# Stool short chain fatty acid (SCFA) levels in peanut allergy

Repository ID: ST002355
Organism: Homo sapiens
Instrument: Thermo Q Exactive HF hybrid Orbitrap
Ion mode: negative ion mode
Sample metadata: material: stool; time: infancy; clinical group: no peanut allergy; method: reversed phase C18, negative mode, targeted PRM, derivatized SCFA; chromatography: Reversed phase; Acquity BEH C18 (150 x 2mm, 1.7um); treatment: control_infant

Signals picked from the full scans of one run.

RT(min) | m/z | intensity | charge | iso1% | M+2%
4.19 | 199.804 | 2.0e4 | - | - | -
4.19 | 219.931 | 1.6e4 | - | - | -
4.19 | 333.938 | 7.8e3 | - | - | -
4.19 | 177.040 | 7.0e3 | - | - | -
4.19 | 231.871 | 1.0e4 | - | - | -
4.19 | 266.910 | 8.8e3 | - | - | -
4.20 | 216.013 | 1.8e4 | - | - | -
4.20 | 171.019 | 1.7e4 | - | - | -
4.20 | 411.894 | 1.4e4 | - | - | -
4.20 | 327.859 | 1.0e4 | - | - | -
4.20 | 298.940 | 9.9e3 | - | - | -
4.20 | 181.931 | 9.2e3 | - | - | -
4.20 | 171.831 | 8.5e3 | - | - | -
4.20 | 179.892 | 7.6e3 | - | - | -
4.20 | 157.086 | 7.4e3 | - | - | -
4.20 | 353.857 | 1.8e4 | - | - | -
4.20 | 207.984 | 1.7e4 | - | - | -
4.20 | 333.839 | 1.5e4 | - | - | -
4.20 | 207.879 | 1.0e4 | - | - | -
4.21 | 292.909 | 2.2e4 | - | - | -
4.21 | 237.897 | 1.4e4 | - | - | -
4.21 | 411.855 | 1.2e4 | - | - | -
4.21 | 463.769 | 9.5e3 | - | - | -
4.21 | 194.946 | 8.7e3 | - | - | -
4.21 | 307.861 | 8.6e3 | - | - | -
4.21 | 179.841 | 8.4e3 | - | - | -
4.21 | 484.835 | 8.1e3 | - | - | -
4.21 | 384.837 | 7.2e3 | - | - | -
4.21 | 174.997 | 7.2e3 | - | - | -
4.21 | 294.986 | 6.7e3 | - | - | -
4.21 | 492.806 | 1.6e4 | - | - | -
4.21 | 377.867 | 1.3e4 | - | - | -
4.21 | 151.039 | 9.7e3 | - | - | -
4.21 | 177.940 | 9.6e3 | - | - | -
4.21 | 239.887 | 6.8e3 | - | - | -
4.22 | 257.819 | 1.6e4 | - | - | -
4.22 | 345.864 | 1.1e4 | - | - | -
4.22 | 254.880 | 9.5e3 | - | - | -
4.22 | 194.936 | 9.5e3 | - | - | -
4.22 | 354.896 | 9.2e3 | - | - | -
4.22 | 294.915 | 8.8e3 | - | - | -
4.22 | 469.781 | 8.3e3 | - | - | -
4.22 | 267.953 | 7.7e3 | - | - | -
4.22 | 291.989 | 7.6e3 | - | - | -
4.22 | 216.919 | 1.2e4 | - | - | -
4.22 | 255.882 | 7.4e3 | - | - | -
4.22 | 186.113 | 6.0e3 | - | - | -
4.23 | 235.860 | 1.9e4 | - | - | -
4.23 | 223.902 | 1.8e4 | - | - | -
4.23 | 388.891 | 1.2e4 | - | - | -
4.23 | 303.938 | 8.5e3 | - | - | -
4.23 | 268.868 | 7.9e3 | - | - | -
4.23 | 303.932 | 7.8e3 | - | - | -
4.23 | 369.906 | 1.5e4 | - | - | -
4.23 | 227.913 | 7.3e3 | - | - | -
4.24 | 335.896 | 8.7e3 | - | - | -
4.24 | 312.084 | 7.7e3 | - | - | -
4.24 | 174.996 | 7.1e3 | - | - | -
4.24 | 403.878 | 2.1e4 | - | - | -
4.24 | 305.918 | 1.3e4 | - | - | -
4.24 | 387.875 | 1.2e4 | - | - | -
4.24 | 228.960 | 8.1e3 | - | - | -
4.24 | 299.851 | 7.3e3 | - | - | -
4.24 | 237.107 | 7.2e3 | - | - | -
4.24 | 187.894 | 7.2e3 | - | - | -
4.24 | 389.830 | 6.8e3 | - | - | -
4.24 | 164.046 | 6.2e3 | - | - | -
4.25 | 302.899 | 2.0e4 | - | - | -
4.25 | 365.889 | 9.0e3 | - | - | -
4.25 | 287.915 | 8.7e3 | - | - | -
4.25 | 433.871 | 1.9e4 | - | - | -
4.25 | 369.861 | 1.3e4 | - | - | -
4.25 | 171.102 | 7.4e3 | - | - | -
4.25 | 241.900 | 7.0e3 | - | - | -
4.25 | 172.936 | 6.2e3 | - | - | -
4.26 | 191.931 | 9.1e3 | - | - | -
4.26 | 237.897 | 8.9e3 | - | - | -
4.26 | 243.926 | 8.6e3 | - | - | -
4.26 | 362.941 | 6.1e3 | - | - | -
4.26 | 173.118 | 5.9e3 | - | - | -
4.26 | 156.987 | 9.4e3 | - | - | -
4.27 | 291.875 | 1.7e4 | - | - | -
4.27 | 216.909 | 7.6e3 | - | - | -
4.27 | 239.897 | 7.4e3 | - | - | -
4.27 | 259.014 | 7.2e3 | - | - | -
4.27 | 251.822 | 6.9e3 | - | - | -
4.28 | 284.089 | 1.9e4 | - | - | -
4.28 | 222.915 | 1.1e4 | - | - | -
4.28 | 226.104 | 9.6e3 | - | - | -
4.28 | 320.886 | 9.3e3 | - | - | -
4.28 | 227.967 | 8.8e3 | - | - | -
4.28 | 226.900 | 1.2e4 | - | - | -
4.28 | 393.850 | 8.2e3 | - | - | -
4.28 | 333.930 | 6.8e3 | - | - | -
4.28 | 294.986 | 6.6e3 | - | - | -
4.28 | 291.989 | 6.1e3 | - | - | -
4.28 | 391.888 | 6.0e3 | - | - | -
4.29 | 425.132 | 1.6e4 | - | - | -
4.29 | 246.965 | 1.3e4 | - | - | -
4.29 | 394.891 | 8.3e3 | - | - | -
4.29 | 266.882 | 7.2e3 | - | - | -
4.29 | 250.965 | 9.4e3 | - | - | -
4.29 | 242.887 | 8.7e3 | - | - | -
4.29 | 319.888 | 8.3e3 | - | - | -
4.29 | 353.856 | 1.5e4 | - | - | -
4.29 | 300.068 | 1.1e4 | - | - | -
4.29 | 240.871 | 8.3e3 | - | - | -
4.29 | 181.931 | 8.2e3 | - | - | -
4.29 | 401.885 | 7.3e3 | - | - | -
4.29 | 172.982 | 6.3e3 | - | - | -
4.29 | 206.057 | 5.9e3 | - | - | -
4.29 | 206.939 | 5.4e3 | - | - | -
4.29 | 261.084 | 5.1e3 | - | - | -
4.30 | 363.870 | 1.1e4 | - | - | -
4.30 | 400.909 | 6.2e3 | - | - | -
4.30 | 374.907 | 6.1e3 | - | - | -
4.30 | 245.853 | 9.7e3 | - | - | -
4.30 | 169.907 | 8.4e3 | - | - | -
4.30 | 155.931 | 7.0e3 | - | - | -
4.30 | 177.844 | 6.9e3 | - | - | -
4.30 | 410.831 | 6.0e3 | - | - | -
4.31 | 198.922 | 1.2e4 | - | - | -
4.31 | 237.897 | 1.0e4 | - | - | -
4.31 | 247.885 | 8.4e3 | - | - | -
4.31 | 276.986 | 7.3e3 | - | - | -
4.31 | 395.961 | 6.6e3 | - | - | -
4.31 | 482.812 | 6.3e3 | - | - | -
4.31 | 244.900 | 8.1e3 | - | - | -
4.31 | 255.951 | 7.1e3 | - | - | -
4.32 | 353.856 | 1.5e4 | - | - | -
4.32 | 171.027 | 9.9e3 | - | - | -
4.32 | 160.841 | 8.7e3 | - | - | -
4.32 | 327.097 | 8.4e3 | - | - | -
4.32 | 258.038 | 8.0e3 | - | - | -
4.32 | 359.154 | 7.1e3 | - | - | -
4.32 | 254.078 | 7.0e3 | - | - | -
4.32 | 176.922 | 7.0e3 | - | - | -
4.32 | 161.045 | 6.5e3 | - | - | -
4.32 | 333.930 | 6.5e3 | - | - | -
4.32 | 247.962 | 6.2e3 | - | - | -
4.33 | 255.882 | 8.2e3 | - | - | -
4.33 | 213.873 | 7.4e3 | - | - | -
4.33 | 223.918 | 7.3e3 | - | - | -
4.33 | 179.841 | 7.2e3 | - | - | -
4.33 | 200.890 | 6.8e3 | - | - | -
4.33 | 157.871 | 6.7e3 | - | - | -
4.33 | 186.933 | 6.3e3 | - | - | -
4.33 | 312.084 | 1.1e4 | - | - | -
4.33 | 288.900 | 1.1e4 | - | - | -
4.33 | 171.831 | 9.9e3 | - | - | -
4.33 | 303.932 | 8.8e3 | - | - | -
4.33 | 414.790 | 7.5e3 | - | - | -
4.33 | 343.894 | 7.5e3 | - | - | -
4.33 | 150.946 | 6.2e3 | - | - | -
4.33 | 303.950 | 6.0e3 | - | - | -
4.33 | 328.974 | 5.3e3 | - | - | -
4.33 | 353.857 | 1.2e4 | - | - | -
4.33 | 252.884 | 1.2e4 | - | - | -
4.33 | 259.910 | 7.7e3 | - | - | -
4.33 | 176.883 | 7.2e3 | - | - | -
4.33 | 308.916 | 6.2e3 | - | - | -
4.34 | 185.043 | 1.2e4 | - | - | -
4.34 | 369.844 | 8.4e3 | - | - | -
4.34 | 210.983 | 7.7e3 | - | - | -
4.34 | 226.104 | 6.9e3 | - | - | -
4.34 | 213.897 | 6.1e3 | - | - | -
4.34 | 226.918 | 2.3e4 | - | - | -
4.34 | 224.999 | 2.2e4 | - | - | -
4.35 | 177.844 | 7.8e3 | - | - | -
4.35 | 353.841 | 6.9e3 | - | - | -
4.35 | 286.970 | 6.5e3 | - | - | -
4.35 | 218.970 | 6.3e3 | - | - | -
4.35 | 274.859 | 5.4e3 | - | - | -
4.35 | 437.849 | 1.0e4 | - | - | -
4.35 | 194.946 | 7.5e3 | - | - | -
4.35 | 190.904 | 7.3e3 | - | - | -
4.35 | 299.851 | 6.5e3 | - | - | -
4.35 | 277.937 | 5.9e3 | - | - | -
4.36 | 389.892 | 8.2e3 | - | - | -
4.36 | 320.886 | 5.8e3 | - | - | -
4.36 | 207.984 | 1.2e4 | - | - | -
4.36 | 299.841 | 8.3e3 | - | - | -
4.36 | 255.918 | 7.6e3 | - | - | -
4.36 | 180.930 | 7.0e3 | - | - | -
4.36 | 333.930 | 6.5e3 | - | - | -
4.36 | 185.006 | 5.5e3 | - | - | -
4.37 | 186.113 | 6.3e3 | - | - | -
4.37 | 181.016 | 5.4e3 | - | - | -
4.37 | 367.815 | 8.0e3 | - | - | -
4.37 | 281.089 | 7.8e3 | - | - | -
4.37 | 213.911 | 7.4e3 | - | - | -
4.37 | 259.856 | 6.0e3 | - | - | -
4.37 | 181.897 | 5.2e3 | - | - | -
4.38 | 183.027 | 1.3e4 | - | - | -
4.38 | 429.860 | 9.5e3 | - | - | -
4.38 | 159.085 | 5.8e3 | - | - | -
4.38 | 222.906 | 7.5e3 | - | - | -
4.38 | 258.038 | 7.4e3 | - | - | -
4.38 | 239.897 | 6.6e3 | - | - | -
4.38 | 303.938 | 6.5e3 | - | - | -
4.38 | 341.966 | 5.6e3 | - | - | -
4.38 | 365.889 | 8.9e3 | - | - | -
4.38 | 159.981 | 6.6e3 | - | - | -
4.39 | 228.960 | 9.4e3 | - | - | -
4.39 | 210.983 | 7.7e3 | - | - | -
4.39 | 393.850 | 7.3e3 | - | - | -
4.39 | 336.891 | 7.1e3 | - | - | -
4.39 | 179.892 | 6.2e3 | - | - | -
4.39 | 342.855 | 6.1e3 | - | - | -
4.39 | 317.951 | 5.6e3 | - | - | -
4.40 | 339.908 | 2.1e4 | - | - | -
4.40 | 187.934 | 7.1e3 | - | - | -
4.40 | 244.900 | 6.5e3 | - | - | -
4.41 | 403.126 | 7.4e3 | - | - | -
4.41 | 333.899 | 2.1e4 | - | - | -
4.41 | 235.861 | 2.0e4 | - | - | -
4.41 | 181.937 | 1.4e4 | - | - | -
4.41 | 292.987 | 7.7e3 | - | - | -
4.41 | 163.039 | 7.0e3 | - | - | -
4.41 | 154.898 | 5.6e3 | - | - | -
4.42 | 316.906 | 1.1e4 | - | - | -
4.42 | 191.930 | 9.4e3 | - | - | -
4.42 | 237.897 | 8.0e3 | - | - | -
4.42 | 240.903 | 7.0e3 | - | - | -
4.42 | 320.886 | 6.4e3 | - | - | -
4.42 | 169.907 | 5.5e3 | - | - | -
4.42 | 211.830 | 5.3e3 | - | - | -
4.42 | 392.870 | 5.2e3 | - | - | -
4.42 | 273.885 | 5.1e3 | - | - | -
4.42 | 370.886 | 1.0e4 | - | - | -
4.42 | 157.871 | 7.5e3 | - | - | -
4.42 | 155.045 | 6.7e3 | - | - | -
4.42 | 347.942 | 5.5e3 | - | - | -
4.42 | 262.851 | 5.2e3 | - | - | -
4.43 | 267.046 | 8.0e3 | - | - | -
4.43 | 222.983 | 6.8e3 | - | - | -
4.43 | 464.879 | 6.7e3 | - | - | -
4.43 | 289.886 | 6.2e3 | - | - | -
4.43 | 306.085 | 2.3e4 | - | - | -
4.43 | 156.924 | 1.3e4 | - | - | -
4.43 | 353.856 | 1.2e4 | - | - | -
4.43 | 308.916 | 7.2e3 | - | - | -
4.43 | 173.118 | 6.4e3 | - | - | -
4.43 | 329.937 | 6.4e3 | - | - | -
4.43 | 181.016 | 5.9e3 | - | - | -
4.43 | 176.883 | 5.5e3 | - | - | -
4.43 | 244.985 | 9.9e3 | - | - | -
4.43 | 327.859 | 7.0e3 | - | - | -
4.43 | 194.988 | 6.1e3 | - | - | -
4.43 | 234.052 | 5.1e3 | - | - | -
4.44 | 155.931 | 7.4e3 | - | - | -
4.44 | 285.171 | 5.6e3 | - | - | -
4.44 | 372.904 | 1.0e4 | - | - | -
4.44 | 322.904 | 8.6e3 | - | - | -
4.44 | 295.905 | 8.2e3 | - | - | -
4.44 | 402.855 | 7.9e3 | - | - | -
4.44 | 157.871 | 7.8e3 | - | - | -
4.44 | 181.931 | 7.1e3 | - | - | -
4.44 | 176.922 | 7.0e3 | - | - | -
4.44 | 174.001 | 6.8e3 | - | - | -
4.44 | 320.871 | 6.4e3 | - | - | -
4.45 | 353.856 | 1.0e4 | - | - | -
4.45 | 341.906 | 8.3e3 | - | - | -
4.45 | 246.936 | 8.0e3 | - | - | -
4.45 | 354.835 | 7.8e3 | - | - | -
4.45 | 259.014 | 7.3e3 | - | - | -
4.45 | 169.050 | 6.3e3 | - | - | -
4.45 | 160.841 | 5.3e3 | - | - | -
4.45 | 188.907 | 1.6e4 | - | - | -
4.45 | 162.838 | 7.1e3 | - | - | -
4.45 | 299.851 | 6.8e3 | - | - | -
4.46 | 202.918 | 8.5e3 | - | - | -
4.46 | 287.916 | 6.9e3 | - | - | -
4.46 | 181.917 | 6.4e3 | - | - | -
4.46 | 235.863 | 1.5e4 | - | - | -
4.46 | 171.831 | 6.9e3 | - | - | -
4.46 | 213.911 | 6.8e3 | - | - | -
4.46 | 213.873 | 5.8e3 | - | - | -
4.46 | 327.921 | 5.1e3 | - | - | -
4.47 | 310.105 | 1.7e4 | - | - | -
4.47 | 353.856 | 1.1e4 | - | - | -
4.47 | 176.951 | 8.5e3 | - | - | -
4.47 | 249.942 | 6.7e3 | - | - | -
4.47 | 328.895 | 5.4e3 | - | - | -
4.47 | 312.084 | 5.3e3 | - | - | -
4.47 | 227.982 | 2.1e4 | - | - | -
4.47 | 308.089 | 7.8e3 | - | - | -
4.47 | 286.970 | 6.5e3 | - | - | -
4.47 | 291.989 | 6.3e3 | - | - | -
4.47 | 336.891 | 6.1e3 | - | - | -
4.47 | 244.960 | 5.5e3 | - | - | -
4.48 | 235.990 | 2.0e4 | - | - | -
4.48 | 432.114 | 9.2e3 | - | - | -
4.48 | 174.996 | 8.4e3 | - | - | -
4.48 | 201.906 | 7.3e3 | - | - | -
4.48 | 303.950 | 6.0e3 | - | - | -
4.48 | 189.030 | 6.0e3 | - | - | -
4.48 | 160.841 | 6.0e3 | - | - | -
4.48 | 333.930 | 5.4e3 | - | - | -
4.48 | 327.881 | 4.6e3 | - | - | -
4.48 | 226.900 | 8.5e3 | - | - | -
4.48 | 247.850 | 7.7e3 | - | - | -
4.48 | 385.868 | 6.4e3 | - | - | -
4.48 | 159.981 | 5.4e3 | - | - | -
4.48 | 269.926 | 5.1e3 | - | - | -
4.49 | 226.997 | 1.5e4 | - | - | -
4.49 | 365.130 | 1.3e4 | - | - | -
4.49 | 382.838 | 6.7e3 | - | - | -
4.49 | 198.046 | 6.6e3 | - | - | -
4.49 | 195.927 | 4.9e3 | - | - | -
4.49 | 191.930 | 6.6e3 | - | - | -
4.49 | 414.790 | 5.2e3 | - | - | -
4.49 | 236.878 | 4.8e3 | - | - | -
4.49 | 190.904 | 8.0e3 | - | - | -
4.49 | 482.812 | 5.8e3 | - | - | -
4.49 | 329.880 | 4.7e3 | - | - | -
4.50 | 150.946 | 7.5e3 | - | - | -
4.50 | 226.900 | 9.1e3 | - | - | -
4.50 | 369.844 | 6.3e3 | - | - | -
4.50 | 306.859 | 5.2e3 | - | - | -
4.50 | 244.900 | 5.2e3 | - | - | -
4.50 | 262.851 | 5.0e3 | - | - | -
4.51 | 258.038 | 9.5e3 | - | - | -
4.51 | 191.931 | 6.8e3 | - | - | -
4.52 | 248.909 | 7.2e3 | - | - | -
4.52 | 154.898 | 6.9e3 | - | - | -
4.52 | 208.973 | 5.5e3 | - | - | -
4.52 | 157.871 | 1.1e4 | - | - | -
4.52 | 400.909 | 9.6e3 | - | - | -
4.52 | 276.922 | 7.9e3 | - | - | -
4.52 | 172.982 | 6.3e3 | - | - | -
4.52 | 159.085 | 6.0e3 | - | - | -
4.52 | 227.912 | 5.7e3 | - | - | -
4.52 | 405.876 | 4.9e3 | - | - | -
4.53 | 235.861 | 1.9e4 | - | - | -
4.53 | 289.024 | 1.3e4 | - | - | -
4.53 | 225.007 | 6.4e3 | - | - | -
4.53 | 164.046 | 5.7e3 | - | - | -
4.54 | 327.921 | 6.5e3 | - | - | -
4.54 | 317.945 | 5.0e3 | - | - | -
4.54 | 240.903 | 6.9e3 | - | - | -
4.54 | 307.875 | 6.8e3 | - | - | -
4.54 | 174.001 | 6.7e3 | - | - | -
4.54 | 210.962 | 5.2e3 | - | - | -
4.54 | 212.097 | 5.2e3 | - | - | -
4.54 | 186.001 | 5.1e3 | - | - | -
4.54 | 177.040 | 4.6e3 | - | - | -
4.54 | 291.989 | 4.6e3 | - | - | -
4.54 | 157.871 | 7.2e3 | - | - | -
4.55 | 369.922 | 8.8e3 | - | - | -
4.55 | 299.828 | 6.5e3 | - | - | -
4.55 | 341.966 | 5.5e3 | - | - | -
4.55 | 353.857 | 9.6e3 | - | - | -
4.55 | 185.006 | 7.9e3 | - | - | -
4.55 | 195.907 | 5.9e3 | - | - | -
4.55 | 157.086 | 5.5e3 | - | - | -
4.55 | 194.988 | 5.0e3 | - | - | -
4.56 | 226.069 | 6.4e3 | - | - | -
4.56 | 300.919 | 5.6e3 | - | - | -
4.56 | 158.990 | 4.7e3 | - | - | -
4.56 | 216.909 | 5.5e3 | - | - | -
4.56 | 158.014 | 5.0e3 | - | - | -
4.56 | 186.892 | 4.6e3 | - | - | -
4.57 | 311.069 | 8.2e3 | - | - | -
4.57 | 240.871 | 5.2e3 | - | - | -
4.57 | 320.871 | 4.7e3 | - | - | -
4.57 | 236.759 | 4.3e3 | - | - | -
4.57 | 216.937 | 1.1e4 | - | - | -
4.57 | 226.899 | 7.2e3 | - | - | -
4.57 | 355.855 | 5.2e3 | - | - | -
4.57 | 243.926 | 4.4e3 | - | - | -
4.58 | 285.927 | 7.7e3 | - | - | -
4.58 | 176.922 | 6.0e3 | - | - | -
4.58 | 320.886 | 5.8e3 | - | - | -
4.58 | 433.837 | 5.2e3 | - | - | -
4.58 | 156.987 | 5.1e3 | - | - | -
4.58 | 489.871 | 4.6e3 | - | - | -
4.58 | 277.937 | 6.7e3 | - | - | -
4.58 | 157.862 | 4.7e3 | - | - | -
4.58 | 237.888 | 4.5e3 | - | - | -
4.58 | 402.855 | 4.5e3 | - | - | -
4.59 | 154.898 | 5.3e3 | - | - | -
4.59 | 323.869 | 5.3e3 | - | - | -
4.59 | 194.932 | 5.0e3 | - | - | -
4.59 | 213.873 | 4.4e3 | - | - | -
4.59 | 235.863 | 1.6e4 | - | - | -
4.59 | 247.850 | 7.1e3 | - | - | -
4.59 | 241.914 | 7.0e3 | - | - | -
4.59 | 382.838 | 5.8e3 | - | - | -
4.59 | 255.951 | 4.5e3 | - | - | -
4.60 | 222.983 | 6.3e3 | - | - | -
4.60 | 369.844 | 5.6e3 | - | - | -
4.60 | 464.879 | 4.8e3 | - | - | -
4.60 | 160.915 | 4.6e3 | - | - | -
4.60 | 320.891 | 4.5e3 | - | - | -
4.60 | 293.061 | 1.8e4 | - | - | -
4.60 | 157.872 | 1.2e4 | - | - | -
4.60 | 216.013 | 1.0e4 | - | - | -
4.60 | 365.849 | 5.6e3 | - | - | -
4.60 | 162.838 | 6.7e3 | - | - | -
